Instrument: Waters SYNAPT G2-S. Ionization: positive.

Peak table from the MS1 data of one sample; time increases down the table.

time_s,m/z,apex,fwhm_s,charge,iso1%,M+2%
784,309.0087,3.0e2,21,-,-,-
787,361.0221,5.6e2,167,-,-,-
787,181.9981,5.1e2,119,-,-,-
787,710.1985,4.8e2,50,-,-,-
787,178.0052,4.6e2,40,-,-,-
787,407.3320,4.4e2,61,-,-,-
787,221.1180,3.9e2,28,-,-,-
787,176.9611,3.9e2,78,-,-,-
792,249.1948,5.7e2,49,-,-,-
792,415.2522,4.4e2,62,-,-,-
792,516.2239,4.3e2,24,-,-,-
792,608.3846,4.2e2,74,-,-,-
795,326.3792,4.8e2,25,-,-,-
795,751.2141,4.6e2,37,-,-,-
795,214.1364,4.1e2,57,-,-,-
795,182.9936,3.6e2,50,-,-,-
800,170.1364,6.9e2,37,-,-,-
800,196.8766,4.8e2,61,-,-,-
800,135.0813,4.7e2,57,-,-,-
800,306.3064,3.8e2,28,-,-,-
800,414.1671,3.7e2,44,-,-,-
804,457.2680,5.5e2,143,-,-,-
807,361.3598,4.7e2,37,-,-,-
807,385.0608,4.3e2,65,-,-,-
807,154.1228,4.0e2,29,-,-,-
812,367.0630,7.1e2,188,-,-,-
812,184.1697,4.5e2,61,-,-,-
812,521.0951,3.9e2,45,-,-,-
816,479.0478,5.6e2,127,-,-,-
816,149.0960,5.2e2,29,-,-,-
816,198.9177,5.0e2,74,-,-,-
816,269.2662,4.8e2,40,-,-,-
816,246.0294,4.8e2,37,-,-,-
820,224.1643,6.2e2,45,-,-,-
820,163.9875,5.5e2,32,-,-,-
820,265.0743,4.6e2,49,-,-,-
820,537.0704,3.8e2,45,-,-,-
824,288.0865,3.6e2,32,-,-,-
824,195.1857,3.4e2,21,-,-,-
829,157.0431,4.2e2,74,-,-,-
829,204.1134,4.1e2,57,-,-,-
829,112.8962,3.5e2,44,-,-,-
832,348.3239,7.1e2,94,-,-,-
832,283.1719,6.0e2,54,-,-,-
832,600.4641,4.8e2,49,-,-,-
832,292.1900,4.5e2,187,-,-,-
832,187.1444,4.3e2,24,-,-,-
832,181.1328,4.0e2,20,-,-,-
836,308.0493,4.0e2,32,-,-,-
841,237.1598,7.0e2,111,-,-,-
841,105.0335,6.9e2,179,-,-,-
841,237.1962,6.2e2,81,-,-,-
841,254.9755,5.5e2,65,-,-,-
841,177.1275,4.5e2,54,-,-,-
841,614.1781,4.3e2,32,-,-,-
841,166.0859,3.9e2,32,-,-,-
844,133.0640,6.6e2,82,-,-,-
844,349.0717,6.1e2,86,-,-,-
849,846.4365,5.3e2,49,-,-,-
849,125.0593,4.9e2,69,-,-,-
849,164.1284,3.8e2,37,-,-,-
849,122.9806,3.6e2,54,-,-,-
852,800.2500,7.3e2,25,-,-,-
852,173.1304,6.6e2,73,-,-,-
852,170.1366,6.4e2,32,-,-,-
852,153.0910,5.9e2,271,-,-,-
852,166.1582,5.0e2,29,-,-,-
852,514.5305,4.0e2,37,-,-,-
857,225.1457,5.8e2,102,-,-,-
857,239.1494,5.5e2,40,-,-,-
857,240.0034,4.8e2,25,-,-,-
857,800.7357,4.7e2,24,-,-,-
861,178.0036,6.6e2,122,-,-,-
861,506.2756,6.0e2,82,-,-,-
861,430.1598,5.8e2,139,-,-,-
864,340.1984,6.2e2,29,-,-,-
864,249.1950,5.9e2,65,-,-,-
864,122.9565,5.5e2,109,-,-,-
864,176.8752,4.9e2,94,-,-,-
864,281.1859,4.8e2,69,-,-,-
869,283.1749,7.3e2,122,-,-,-
873,171.9772,5.8e2,89,-,-,-
873,407.3333,5.3e2,33,-,-,-
873,212.9879,4.6e2,25,-,-,-
873,163.9876,4.4e2,89,-,-,-
878,254.9750,6.4e2,94,-,-,-
878,468.3845,5.3e2,57,-,-,-
878,546.2716,5.2e2,45,-,-,-
878,214.1355,5.1e2,64,-,-,-
878,402.0963,3.6e2,49,-,-,-
881,156.0767,5.7e2,57,-,-,-
881,178.9507,4.7e2,62,-,-,-
886,236.1643,7.4e2,65,-,-,-
886,339.1872,6.0e2,49,-,-,-
886,251.0419,5.3e2,54,-,-,-
886,247.0640,4.7e2,62,-,-,-
886,129.1012,4.5e2,40,-,-,-
889,258.9161,6.9e2,49,-,-,-
889,223.0096,4.4e2,24,-,-,-
893,358.3055,7.1e2,69,-,-,-
898,122.0813,6.9e2,62,-,-,-
898,234.1855,6.3e2,37,-,-,-
898,476.3056,3.7e2,32,-,-,-
898,177.1279,3.3e2,42,-,-,-
901,252.1953,5.4e2,57,-,-,-
901,179.1180,5.1e2,70,-,-,-
901,119.0864,4.4e2,49,-,-,-
901,252.1230,4.2e2,32,-,-,-
901,139.9510,4.0e2,77,-,-,-
901,154.1224,3.9e2,24,-,-,-
910,240.0001,7.3e2,32,-,-,-
910,403.0714,7.2e2,74,-,-,-
910,154.9833,7.0e2,29,-,-,-
910,477.2997,6.7e2,33,-,-,-
910,231.0653,6.6e2,252,-,-,-
910,170.1175,6.1e2,61,-,-,-
910,325.2093,5.8e2,29,-,-,-
910,122.9565,5.8e2,37,-,-,-
910,242.9238,5.4e2,25,-,-,-
910,332.9528,5.1e2,74,-,-,-
910,151.0960,3.9e2,32,-,-,-
910,135.0803,3.6e2,32,-,-,-
914,200.1276,7.2e2,138,-,-,-
914,240.9992,4.6e2,36,-,-,-
914,256.2627,4.3e2,29,-,-,-
918,170.1306,6.5e2,24,-,-,-
918,265.0745,5.8e2,29,-,-,-
918,349.0735,5.0e2,20,-,-,-
918,286.3081,4.3e2,24,-,-,-
918,229.0515,4.3e2,24,-,-,-
926,690.1935,5.4e2,40,-,-,-
926,786.5934,4.7e2,40,-,-,-
930,281.1851,6.2e2,62,-,-,-
930,149.0449,5.6e2,120,-,-,-
930,468.3878,4.8e2,32,-,-,-
935,284.0492,6.3e2,66,-,-,-
935,306.3060,4.6e2,54,-,-,-
938,819.7249,7.0e2,17,-,-,-
938,122.9805,6.9e2,91,-,-,-
938,842.7104,6.4e2,74,-,-,-
938,826.6831,5.5e2,32,-,-,-
938,231.2505,4.7e2,50,-,-,-
943,818.7160,7.3e2,37,-,-,-
943,599.4995,5.7e2,15,-,-,-
947,441.2953,6.5e2,107,-,-,-
947,281.8209,6.4e2,45,-,-,-
947,181.0329,4.5e2,49,-,-,-
950,487.5054,6.9e2,61,-,-,-
950,179.0352,6.6e2,172,-,-,-
950,192.9800,5.7e2,54,-,-,-
950,213.9110,5.3e2,86,-,-,-
955,445.1183,7.0e2,37,-,-,-
955,268.9955,6.8e2,94,-,-,-
955,475.0005,6.2e2,111,-,-,-
955,328.2089,5.7e2,91,-,-,-
955,170.1294,5.4e2,29,-,-,-
955,372.1026,3.8e2,25,-,-,-
958,341.8705,7.4e2,66,-,-,-
958,768.6928,7.1e2,24,-,-,-
958,283.0303,6.7e2,82,-,-,-
958,283.8181,6.5e2,82,-,-,-
958,343.8696,5.3e2,41,-,-,-
958,570.5930,4.7e2,25,-,-,-
963,248.0585,7.3e2,193,-,-,-
967,270.9745,7.1e2,82,-,-,-
967,153.0906,6.9e2,66,-,-,-
967,325.9853,6.5e2,132,-,-,-
967,309.1866,6.0e2,54,-,-,-
967,181.1083,3.9e2,24,-,-,-
972,236.1644,6.4e2,57,-,-,-
972,158.0962,5.5e2,106,-,-,-
972,339.8730,5.4e2,49,-,-,-
972,499.1506,4.6e2,32,-,-,-
975,789.6245,7.1e2,90,-,-,-
975,195.1129,7.1e2,164,-,-,-
975,252.1952,6.9e2,90,-,-,-
975,324.8444,6.3e2,86,-,-,-
975,765.6705,5.5e2,36,-,-,-
975,281.1848,5.3e2,32,-,-,-
979,608.3818,5.1e2,29,-,-,-
984,264.1967,6.2e2,81,-,-,-
984,280.0948,5.8e2,25,-,-,-
984,711.2064,5.7e2,49,-,-,-
984,451.3601,3.8e2,32,-,-,-
987,792.6701,7.4e2,49,-,-,-
987,523.5995,6.4e2,53,-,-,-
987,491.0504,3.8e2,29,-,-,-
992,355.2157,6.3e2,69,-,-,-
992,788.6086,6.1e2,49,-,-,-
992,780.2464,5.0e2,66,-,-,-
992,424.3603,3.8e2,37,-,-,-
992,121.1008,3.6e2,24,-,-,-
992,200.1281,3.3e2,32,-,-,-
996,135.0802,6.3e2,181,-,-,-
996,652.4121,6.3e2,20,-,-,-
996,167.0339,4.8e2,45,-,-,-
996,247.1813,4.2e2,36,-,-,-
996,125.0589,3.8e2,22,-,-,-
1000,207.1217,7.1e2,45,-,-,-
1000,584.4698,6.6e2,218,-,-,-
1000,614.4812,6.3e2,61,-,-,-
1000,833.7291,6.0e2,157,-,-,-
1004,373.0619,6.8e2,79,-,-,-
1004,215.1280,5.2e2,32,-,-,-
1004,241.1797,3.7e2,24,-,-,-
1007,242.1739,6.7e2,41,-,-,-
1007,234.1839,6.6e2,53,-,-,-
1007,816.6454,6.0e2,41,-,-,-
1007,207.1493,5.6e2,37,-,-,-
1007,137.0965,5.6e2,74,-,-,-
1007,351.0982,5.6e2,45,-,-,-
1007,575.4995,5.0e2,24,-,-,-
1012,644.4885,5.7e2,86,-,-,-
1012,259.2824,5.3e2,29,-,-,-
1016,236.2008,7.3e2,17,-,-,-
1016,158.1538,5.2e2,49,-,-,-
1016,476.3086,5.2e2,61,-,-,-
1021,254.9749,6.5e2,135,-,-,-
1021,780.7061,6.4e2,61,-,-,-
1021,409.2716,4.5e2,41,-,-,-
1021,813.6301,4.4e2,49,-,-,-
1024,838.7443,5.0e2,49,-,-,-
1024,804.6430,4.4e2,32,-,-,-
1024,256.2636,4.4e2,29,-,-,-
1029,845.6855,6.5e2,86,-,-,-
1029,634.4482,4.4e2,41,-,-,-
1029,252.2066,4.3e2,83,-,-,-
1033,261.1952,7.2e2,169,-,-,-
1033,280.0963,7.1e2,69,-,-,-
1033,793.7040,6.9e2,29,-,-,-
1033,577.1274,6.0e2,37,-,-,-
1033,806.7169,6.0e2,86,-,-,-
1033,283.2628,5.3e2,62,-,-,-
1033,546.3950,5.3e2,42,-,-,-
1033,764.5424,5.1e2,37,-,-,-
1036,179.1183,6.1e2,61,-,-,-
1036,801.6285,4.5e2,61,-,-,-
1041,477.2972,7.3e2,128,-,-,-
1041,220.1697,7.3e2,181,-,-,-
1041,251.1753,6.8e2,50,-,-,-
1041,284.0493,6.0e2,37,-,-,-
1041,149.0963,5.8e2,41,-,-,-
1041,308.2337,4.5e2,25,-,-,-
1045,824.7767,7.0e2,78,-,-,-
1045,401.2378,5.8e2,71,-,-,-
1045,167.1189,4.7e2,25,-,-,-
1049,628.4930,5.8e2,37,-,-,-
1049,839.2307,5.4e2,86,2,98,-
1049,165.1386,4.6e2,25,-,-,-
1049,452.3912,4.4e2,32,-,-,-
1049,299.0228,4.3e2,37,-,-,-
1049,652.1397,3.7e2,46,-,-,-
1053,459.2780,7.3e2,136,-,-,-
1053,173.0787,7.1e2,229,-,-,-
1053,475.0004,6.9e2,66,-,-,-
1053,753.2326,6.3e2,86,-,-,-
1053,807.7115,5.8e2,110,-,-,-
1053,196.1694,5.4e2,49,-,-,-
1053,490.0535,5.1e2,136,-,-,-
1053,658.5078,4.4e2,34,-,-,-
1058,694.1783,7.0e2,57,-,-,-
1058,783.7224,7.0e2,32,-,-,-
1058,241.2350,6.5e2,187,-,-,-
1058,250.1802,6.4e2,32,-,-,-
1058,164.1069,5.8e2,209,-,-,-
1058,358.0432,5.4e2,83,-,-,-
1061,374.3398,7.0e2,237,-,-,-
1061,371.3240,6.5e2,95,-,-,-
1061,194.1170,5.3e2,16,-,-,-
1061,659.4830,4.6e2,44,-,-,-
1065,795.7216,7.3e2,71,-,-,-
1065,296.2940,6.9e2,355,-,-,-
1065,149.0449,5.6e2,32,-,-,-
1065,526.4282,5.4e2,41,-,-,-
1065,842.6668,5.0e2,53,-,-,-
1065,129.0551,4.4e2,29,-,-,-
1070,162.0914,6.2e2,91,-,-,-
1070,402.3563,6.0e2,57,-,-,-
1070,839.7866,5.5e2,86,-,-,-
1070,521.1350,5.2e2,66,-,-,-
1070,225.1587,4.7e2,17,-,-,-
1073,305.1854,7.1e2,144,-,-,-
1073,766.6821,6.7e2,29,-,-,-
1073,280.1900,6.5e2,216,-,-,-
1073,427.3873,6.3e2,53,-,-,-
1073,101.0600,6.3e2,221,-,-,-
1073,179.1179,6.1e2,66,-,-,-
1073,253.1891,5.9e2,46,-,-,-
1073,236.1644,5.7e2,118,-,-,-
1073,167.0340,4.8e2,32,-,-,-
1073,230.1377,4.4e2,37,-,-,-
1073,224.1742,3.7e2,20,-,-,-
1078,564.3557,7.1e2,118,-,-,-
1078,222.0855,5.1e2,73,-,-,-
1082,651.1406,6.3e2,214,-,-,-
1082,490.0550,5.5e2,34,-,-,-
1082,401.9835,4.9e2,49,-,-,-
1082,149.0963,4.7e2,32,-,-,-
1082,319.2841,4.5e2,57,-,-,-
1082,125.0824,4.5e2,42,-,-,-
1082,816.6428,4.3e2,42,-,-,-
1087,127.0727,7.2e2,206,-,-,-
1087,806.7188,5.9e2,29,-,-,-
1087,845.6986,5.9e2,120,-,-,-
1087,754.6294,4.4e2,86,-,-,-
1087,308.2320,4.2e2,29,-,-,-
1090,810.7602,7.2e2,32,-,-,-
1090,822.7603,6.5e2,20,-,-,-
1090,822.7329,6.3e2,36,-,-,-
1090,833.7059,4.7e2,54,-,-,-
1090,121.1013,3.7e2,37,-,-,-
1094,381.2500,6.4e2,115,-,-,-
1094,570.4550,5.8e2,29,-,-,-
1094,780.7062,4.8e2,57,-,-,-
1094,768.6908,4.6e2,25,-,-,-
1094,839.2346,3.9e2,25,-,-,-
1098,608.3816,7.4e2,140,-,-,-
1098,211.1803,6.6e2,103,-,-,-
1098,807.7255,5.3e2,29,-,-,-
1102,665.4547,6.6e2,135,-,-,-
1102,277.1906,6.3e2,212,-,-,-
1102,457.2682,6.2e2,78,-,-,-
1102,708.1291,5.2e2,61,-,-,-
1102,318.2779,4.3e2,34,-,-,-
1102,283.2622,4.2e2,29,-,-,-
1102,185.1648,4.1e2,50,-,-,-
1107,328.2083,7.2e2,197,-,-,-
1107,841.6588,5.6e2,41,-,-,-
1107,236.1995,5.3e2,74,-,-,-
1107,369.4257,4.6e2,53,-,-,-
1107,320.2922,4.6e2,49,-,-,-
1107,796.6722,4.4e2,29,-,-,-
1107,752.6349,3.8e2,36,-,-,-
1110,207.1493,6.7e2,144,-,-,-
1110,502.3716,6.3e2,167,-,-,-
1110,290.1735,6.1e2,98,-,-,-
1110,399.3578,4.6e2,54,-,-,-
1115,184.1809,7.0e2,103,-,-,-
1115,424.3608,6.8e2,86,-,-,-
1115,355.2180,6.5e2,61,-,-,-
1115,668.6134,5.2e2,41,-,-,-
1115,290.0143,5.1e2,34,-,-,-
1115,526.4266,4.9e2,32,-,-,-
1115,349.3285,4.7e2,78,-,-,-
1115,628.4955,4.5e2,45,-,-,-
1119,181.1582,6.3e2,98,-,-,-
1119,391.3398,6.3e2,78,-,-,-
1119,193.1698,5.9e2,107,-,-,-
1119,644.4909,5.8e2,253,-,-,-
1119,355.2866,4.9e2,66,-,-,-
1119,151.1228,4.9e2,57,-,-,-
1122,388.2527,6.9e2,221,-,-,-
1122,235.1809,6.0e2,52,-,-,-
1122,268.2996,5.9e2,29,-,-,-
1122,371.3245,5.7e2,172,-,-,-
1122,783.1449,4.7e2,24,-,-,-
1122,787.1434,3.9e2,69,-,-,-
1127,155.1186,5.2e2,29,-,-,-
1131,811.7492,7.4e2,143,-,-,-
1131,821.7398,7.2e2,103,-,-,-
1131,769.7098,5.3e2,49,-,-,-
1131,612.5005,4.9e2,41,-,-,-
1131,147.0656,4.5e2,37,-,-,-
1131,401.9822,4.2e2,33,-,-,-
1131,158.1899,3.8e2,24,-,-,-
1131,740.4542,3.8e2,32,-,-,-
1136,787.5992,6.4e2,69,-,-,-
1136,308.2303,6.3e2,53,-,-,-
1136,427.3869,5.2e2,41,-,-,-
1136,723.5174,5.0e2,45,-,-,-
1136,270.3149,5.0e2,49,-,-,-
1136,291.1390,4.3e2,66,-,-,-
1139,305.1853,6.7e2,66,-,-,-
1139,672.5251,6.6e2,90,-,-,-
1139,253.1435,5.8e2,134,-,-,-
1144,170.1651,6.7e2,91,-,-,-
1144,268.3005,5.9e2,29,-,-,-
1144,523.4683,5.4e2,62,-,-,-
1144,540.1583,4.2e2,42,-,-,-
1147,375.2129,6.6e2,53,-,-,-
1147,728.2181,6.0e2,37,1,69,-
1147,564.3510,6.0e2,74,-,-,-
1147,441.3174,5.5e2,99,-,-,-
1147,754.2401,5.1e2,143,-,-,-
1147,191.0549,4.7e2,49,-,-,-
1151,686.5523,7.1e2,49,-,-,-
1151,315.1780,6.8e2,57,-,-,-
1151,784.4816,4.8e2,45,-,-,-
1151,839.2297,4.4e2,49,-,-,-
1151,537.4869,4.0e2,57,-,-,-
1151,119.0860,3.8e2,41,-,-,-
1156,792.6624,5.3e2,57,-,-,-
1156,829.2573,4.9e2,103,-,-,-
1159,218.1083,6.5e2,160,-,-,-
1159,753.2394,5.6e2,29,-,-,-
1159,805.2446,5.4e2,25,-,-,-
1159,318.2787,5.0e2,66,-,-,-
1159,208.0323,4.5e2,45,-,-,-
1164,319.2825,6.9e2,94,-,-,-
1164,611.3540,6.4e2,115,-,-,-
